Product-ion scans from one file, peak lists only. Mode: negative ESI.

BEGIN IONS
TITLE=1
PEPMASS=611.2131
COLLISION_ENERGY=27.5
59.012 7
61.987 8
96.959 12
150.030 7
162.031 66
177.055 100
209.077 7
390.469 7
449.434 7
END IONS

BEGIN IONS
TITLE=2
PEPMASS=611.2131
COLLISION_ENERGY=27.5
50.057 7
59.013 10
72.950 7
86.039 6
162.031 74
165.054 9
177.055 100
218.798 7
240.042 12
255.066 11
270.090 17
301.108 21
413.472 7
END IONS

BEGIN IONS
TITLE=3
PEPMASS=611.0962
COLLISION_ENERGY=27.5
59.012 40
61.987 42
78.958 100
83.958 19
96.968 30
137.964 21
152.995 39
186.077 22
206.216 22
209.753 20
221.010 21
255.029 21
411.281 21
520.191 25
END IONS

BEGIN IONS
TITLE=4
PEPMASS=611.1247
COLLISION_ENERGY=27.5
59.012 35
61.987 19
71.013 16
83.013 16
97.028 16
109.028 30
121.028 16
125.023 100
133.028 69
137.023 19
139.039 17
149.023 31
151.002 30
151.039 18
165.019 26
167.034 29
177.018 49
179.034 20
191.033 24
193.013 55
205.013 20
206.993 33
207.029 23
219.029 21
223.023 25
235.024 31
247.025 17
285.040 28
353.054 16
355.047 18
367.065 16
369.060 25
373.057 15
507.074 27
537.122 19
611.125 43
END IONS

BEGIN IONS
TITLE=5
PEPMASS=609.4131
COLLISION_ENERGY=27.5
95.049 32
195.138 9
223.133 7
246.123 11
275.201 5
278.113 70
279.117 4
293.212 100
294.215 9
315.194 29
316.196 3
609.413 12
END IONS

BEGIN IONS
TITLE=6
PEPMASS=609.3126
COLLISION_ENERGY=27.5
55.017 2
59.013 30
61.987 13
71.013 25
72.992 3
73.028 5
75.007 2
80.964 3
83.012 5
85.028 11
87.008 4
89.023 12
95.013 2
99.008 2
101.023 17
111.008 2
113.023 8
119.034 4
125.023 2
161.045 3
175.024 2
179.055 2
211.133 11
285.207 2
298.049 2
369.060 5
397.134 6
399.074 2
405.249 5
415.146 2
429.250 3
447.259 24
448.266 3
489.102 4
505.339 2
609.314 100
END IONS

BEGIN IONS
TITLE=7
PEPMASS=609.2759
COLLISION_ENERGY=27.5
59.012 21
71.012 17
73.028 3
85.028 4
87.008 5
89.023 17
101.023 15
113.023 8
119.034 5
125.023 6
161.044 3
179.055 3
183.138 8
211.133 100
212.137 7
235.082 7
397.135 50
398.139 5
415.146 25
END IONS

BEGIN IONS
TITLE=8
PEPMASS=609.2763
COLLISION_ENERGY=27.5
59.013 20
71.013 20
73.028 3
85.028 4
87.008 4
89.023 19
97.028 3
101.023 16
113.023 7
119.034 6
125.023 6
161.045 4
183.138 9
211.133 100
212.137 7
235.082 7
397.135 44
398.138 5
415.146 23
END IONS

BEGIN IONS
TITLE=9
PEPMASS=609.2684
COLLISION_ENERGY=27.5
57.033 5
59.013 3
71.013 3
78.958 48
78.985 2
79.956 4
80.964 21
94.980 6
96.968 10
113.096 14
152.995 63
164.985 3
167.107 2
171.006 2
179.107 2
195.138 2
223.000 7
225.007 4
241.011 18
249.222 2
293.212 55
294.216 6
315.049 10
369.060 2
609.265 100
END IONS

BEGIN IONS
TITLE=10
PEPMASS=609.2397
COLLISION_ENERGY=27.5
59.012 28
71.013 20
73.028 10
83.012 5
85.028 8
87.007 33
89.023 5
99.007 8
101.023 15
113.024 7
117.018 4
119.034 3
125.023 6
149.023 3
150.031 10
159.029 4
161.045 20
165.055 16
178.904 3
179.055 100
180.059 4
181.123 7
195.065 12
199.134 4
208.976 3
211.133 4
241.916 4
293.687 4
357.134 6
361.187 16
403.197 36
413.133 4
537.668 4
END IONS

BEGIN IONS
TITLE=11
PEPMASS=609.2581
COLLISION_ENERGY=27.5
59.012 3
71.013 7
78.958 5
78.985 7
79.956 13
80.964 67
85.028 3
87.007 3
94.980 15
101.023 3
106.980 3
122.975 3
125.024 3
134.975 5
148.991 6
152.985 5
152.995 4
164.985 12
206.996 2
225.007 14
299.042 2
609.258 100
END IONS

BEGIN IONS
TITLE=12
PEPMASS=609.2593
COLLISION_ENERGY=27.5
57.033 2
59.012 3
61.987 3
71.012 6
78.958 27
78.985 4
79.956 9
80.964 48
85.028 2
87.007 2
94.980 11
96.968 5
101.023 2
106.980 2
113.096 9
122.975 4
125.023 2
134.975 3
148.990 4
152.995 32
164.986 7
206.996 2
223.001 3
225.007 10
241.011 11
293.212 28
294.214 3
299.044 2
315.049 5
369.061 3
489.104 1
609.261 100
END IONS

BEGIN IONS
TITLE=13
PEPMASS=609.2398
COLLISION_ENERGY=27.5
59.013 39
61.987 4
71.012 24
73.028 6
85.028 6
87.007 3
89.023 18
101.023 14
113.023 9
119.034 8
181.123 4
199.133 5
211.133 4
301.072 13
343.177 8
361.187 24
403.197 100
404.201 12
END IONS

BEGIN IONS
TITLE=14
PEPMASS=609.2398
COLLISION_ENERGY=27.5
59.013 31
71.013 19
73.028 7
83.012 4
85.028 7
87.007 18
89.023 4
99.008 6
101.023 10
113.023 5
117.018 4
125.023 6
149.023 4
150.031 11
161.045 22
165.055 10
179.055 100
180.059 3
195.065 6
199.133 5
343.175 9
357.133 5
361.186 23
403.197 44
404.201 7
END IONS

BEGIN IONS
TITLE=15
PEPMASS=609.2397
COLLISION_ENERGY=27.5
59.012 28
71.013 20
73.028 10
83.012 5
85.028 8
87.007 33
89.023 5
99.007 8
101.023 15
113.024 7
117.018 4
119.034 3
125.023 6
149.023 3
150.031 10
159.029 4
161.045 20
165.055 16
178.904 3
179.055 100
180.059 4
181.123 7
195.065 12
199.134 4
208.976 3
211.133 4
241.916 4
293.687 4
357.134 6
361.187 16
403.197 36
413.133 4
537.668 4
END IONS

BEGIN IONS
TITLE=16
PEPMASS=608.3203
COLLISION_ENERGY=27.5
60.992 15
78.958 4
88.003 3
88.987 100
89.023 15
279.233 4
END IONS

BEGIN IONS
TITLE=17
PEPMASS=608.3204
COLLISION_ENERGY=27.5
60.992 15
88.987 100
89.023 18
279.233 5
END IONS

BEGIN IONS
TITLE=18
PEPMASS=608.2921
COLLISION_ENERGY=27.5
61.987 100
END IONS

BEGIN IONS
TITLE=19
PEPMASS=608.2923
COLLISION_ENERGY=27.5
61.987 100
80.964 4
END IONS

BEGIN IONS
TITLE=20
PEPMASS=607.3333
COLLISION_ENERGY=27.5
59.012 22
61.987 23
71.012 14
73.028 3
80.964 8
85.028 3
89.023 7
101.023 10
113.023 4
125.023 3
209.118 23
235.082 3
313.238 5
341.269 5
359.280 100
360.284 12
397.134 15
415.144 6
445.296 6
563.345 5
END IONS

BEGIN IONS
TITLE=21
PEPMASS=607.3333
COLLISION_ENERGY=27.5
59.012 22
61.987 23
71.012 14
73.028 3
80.964 8
85.028 3
89.023 7
101.023 10
113.023 4
125.023 3
209.118 23
235.082 3
313.238 5
341.269 5
359.280 100
360.284 12
397.134 15
415.144 6
445.296 6
563.345 5
END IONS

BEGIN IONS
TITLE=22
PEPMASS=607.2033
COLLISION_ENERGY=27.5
59.012 100
71.012 27
73.028 31
83.013 11
85.028 9
87.007 13
89.023 11
96.959 10
101.023 43
113.023 20
127.862 9
179.071 65
281.082 10
294.015 9
309.078 17
334.185 9
339.123 21
359.150 9
396.926 9
463.765 10
499.731 10
503.193 10
530.269 10
563.220 12
END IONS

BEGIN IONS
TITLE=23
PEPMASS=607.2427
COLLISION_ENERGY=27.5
61.987 11
71.013 6
78.985 5
79.956 12
80.964 62
85.028 2
87.008 3
94.980 15
101.023 3
106.980 3
122.974 5
125.023 3
134.975 4
148.990 5
152.985 6
164.985 10
206.996 3
225.007 14
607.243 100
END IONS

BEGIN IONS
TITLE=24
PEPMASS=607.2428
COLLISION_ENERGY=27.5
61.987 45
71.013 9
78.985 7
79.956 15
80.964 76
85.028 3
87.007 3
94.980 16
101.023 3
106.980 4
122.975 4
125.023 4
134.975 5
148.991 7
152.985 5
164.985 12
206.996 2
225.007 14
299.045 3
607.243 100
END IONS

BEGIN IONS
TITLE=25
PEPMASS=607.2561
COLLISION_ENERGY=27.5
104.049 4
106.065 3
108.080 3
221.108 3
223.123 5
235.124 3
265.098 5
356.214 3
443.188 3
446.174 5
457.203 4
459.177 3
460.189 5
471.219 3
472.226 9
474.205 5
475.209 9
487.251 23
488.257 3
502.202 4
513.231 5
516.217 4
531.240 56
532.243 10
534.226 2
575.230 77
576.232 16
607.256 100
END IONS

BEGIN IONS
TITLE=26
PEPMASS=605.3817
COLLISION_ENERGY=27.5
78.958 34
93.033 4
96.968 9
134.046 4
165.127 26
244.108 6
247.206 14
273.186 8
291.196 100
292.200 10
313.178 25
346.055 22
605.382 34
END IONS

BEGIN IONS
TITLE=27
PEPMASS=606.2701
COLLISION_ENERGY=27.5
78.958 100
96.968 27
134.046 13
150.979 3
165.127 5
291.197 17
292.200 12
313.178 4
346.055 62
347.058 5
606.271 4
END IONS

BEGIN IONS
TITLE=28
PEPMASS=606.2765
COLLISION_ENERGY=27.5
61.987 100
END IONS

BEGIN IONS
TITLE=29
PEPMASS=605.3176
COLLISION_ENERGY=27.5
59.012 69
61.987 42
71.012 29
72.992 5
73.028 7
78.958 10
83.012 4
83.049 4
85.028 8
87.007 6
89.023 19
96.959 4
101.023 24
111.081 18
113.023 12
119.034 6
152.995 10
161.044 7
169.122 6
179.056 5
197.118 75
198.121 5
199.132 5
211.133 16
253.093 97
254.097 5
291.196 25
309.207 100
310.211 9
371.973 4
430.296 5
462.336 4
563.384 5
578.005 4
587.227 7
605.321 10
END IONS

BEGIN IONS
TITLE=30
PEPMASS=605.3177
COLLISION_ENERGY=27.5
59.012 76
61.987 87
71.013 13
73.028 6
80.964 5
83.013 5
85.028 6
101.023 10
113.023 5
126.994 6
339.253 6
357.264 13
501.306 4
519.316 8
561.327 100
562.331 18
605.326 3
END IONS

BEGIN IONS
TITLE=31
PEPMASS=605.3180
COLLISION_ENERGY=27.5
59.012 58
61.987 32
71.013 30
72.992 6
73.028 9
79.956 40
80.964 54
85.028 13
87.008 11
89.023 10
94.980 11
96.959 6
101.023 14
111.008 4
113.023 9
122.974 4
125.024 5
134.975 4
148.991 5
152.985 5
164.985 9
179.055 4
206.996 4
225.007 12
309.242 5
327.253 8
339.252 10
357.266 20
383.243 7
501.304 10
519.318 20
520.323 4
561.328 100
562.331 15
563.346 4
605.325 9
END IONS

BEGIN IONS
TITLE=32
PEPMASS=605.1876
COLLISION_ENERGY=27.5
59.013 100
71.013 48
73.028 51
83.012 15
85.028 7
89.023 11
92.930 5
101.023 62
113.023 20
133.029 6
136.016 7
148.165 7
161.045 23
175.167 7
281.082 9
298.046 9
299.051 9
300.982 6
309.075 23
309.114 23
312.063 7
324.100 9
336.879 8
339.123 39
398.887 7
473.257 7
492.087 6
508.664 6
519.112 14
527.320 6
578.141 8
END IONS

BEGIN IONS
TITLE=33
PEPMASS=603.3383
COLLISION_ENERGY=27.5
59.012 39
71.013 47
72.992 3
73.028 8
83.012 10
85.028 12
87.007 47
89.023 40
95.013 3
101.023 25
113.023 31
119.034 13
141.018 3
143.034 9
161.045 12
179.055 16
279.233 100
280.236 9
293.249 25
321.243 8
323.098 15
341.108 48
342.112 4
END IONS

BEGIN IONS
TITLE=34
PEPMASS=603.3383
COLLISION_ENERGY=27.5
59.012 37
71.012 45
73.028 7
83.012 11
85.028 11
87.007 50
89.023 40
95.012 4
101.023 26
113.023 31
119.034 13
143.034 8
161.045 11
179.055 16
279.233 100
280.236 8
293.248 25
321.243 7
323.098 15
341.108 49
342.112 3
END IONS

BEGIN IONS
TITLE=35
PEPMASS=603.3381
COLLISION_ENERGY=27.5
59.012 50
71.012 52
72.992 3
73.028 4
83.013 7
85.028 10
87.007 20
89.023 49
95.013 3
101.023 26
113.023 26
119.034 19
143.034 8
161.045 9
179.055 18
279.233 100
280.236 10
293.248 10
321.243 4
323.098 12
341.108 39
END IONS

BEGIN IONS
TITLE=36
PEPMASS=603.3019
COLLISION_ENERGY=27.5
60.992 6
78.958 8
87.008 7
88.003 10
88.987 36
89.023 100
152.994 3
171.102 6
295.228 4
END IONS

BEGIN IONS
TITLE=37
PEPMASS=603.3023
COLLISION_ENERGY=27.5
57.033 11
57.921 6
59.012 76
61.987 31
71.013 33
78.958 11
85.028 8
89.023 21
96.959 14
97.065 11
101.023 19
101.031 6
113.023 8
116.965 7
151.112 15
161.044 7
165.127 16
171.102 17
172.106 7
173.953 8
181.122 12
191.107 11
209.117 42
211.133 26
212.137 13
227.129 15
244.146 7
245.189 9
253.093 53
263.201 19
289.181 30
307.191 100
445.206 25
543.281 10
END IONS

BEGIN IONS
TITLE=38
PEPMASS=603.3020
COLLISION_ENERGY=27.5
59.012 60
61.987 31
70.906 6
70.910 5
71.013 18
72.992 4
75.007 22
78.958 4
81.033 4
83.013 5
85.028 7
89.023 10
96.959 7
97.028 7
97.065 8
101.023 14
113.023 8
119.034 5
123.044 5
125.096 10
137.096 4
161.044 6
163.112 10
171.101 9
185.117 9
191.143 9
207.102 5
209.118 19
211.134 8
245.190 17
253.092 44
263.200 5
289.181 100
290.184 11
307.191 90
308.194 5
END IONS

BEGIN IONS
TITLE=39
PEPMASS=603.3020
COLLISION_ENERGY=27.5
59.012 48
61.987 4
71.013 14
85.028 4
89.023 15
96.959 4
97.028 3
97.065 5
101.023 15
113.023 5
119.034 4
123.044 4
125.096 5
137.096 5
161.044 6
163.112 8
171.102 4
185.117 7
191.143 8
207.102 3
209.117 23
211.133 3
237.112 4
245.191 14
253.067 4
253.093 59
254.095 4
263.201 4
289.181 97
290.184 10
307.191 100
308.194 9
543.281 4
END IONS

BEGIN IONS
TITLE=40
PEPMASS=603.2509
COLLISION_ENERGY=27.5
59.013 20
71.013 28
73.028 7
85.028 11
89.023 9
99.008 4
101.023 24
113.023 12
119.034 4
159.029 4
161.044 10
235.118 23
381.176 26
543.229 100
544.233 14
END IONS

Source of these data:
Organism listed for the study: Passiflora edulis
Acquired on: Q Exactive
Study: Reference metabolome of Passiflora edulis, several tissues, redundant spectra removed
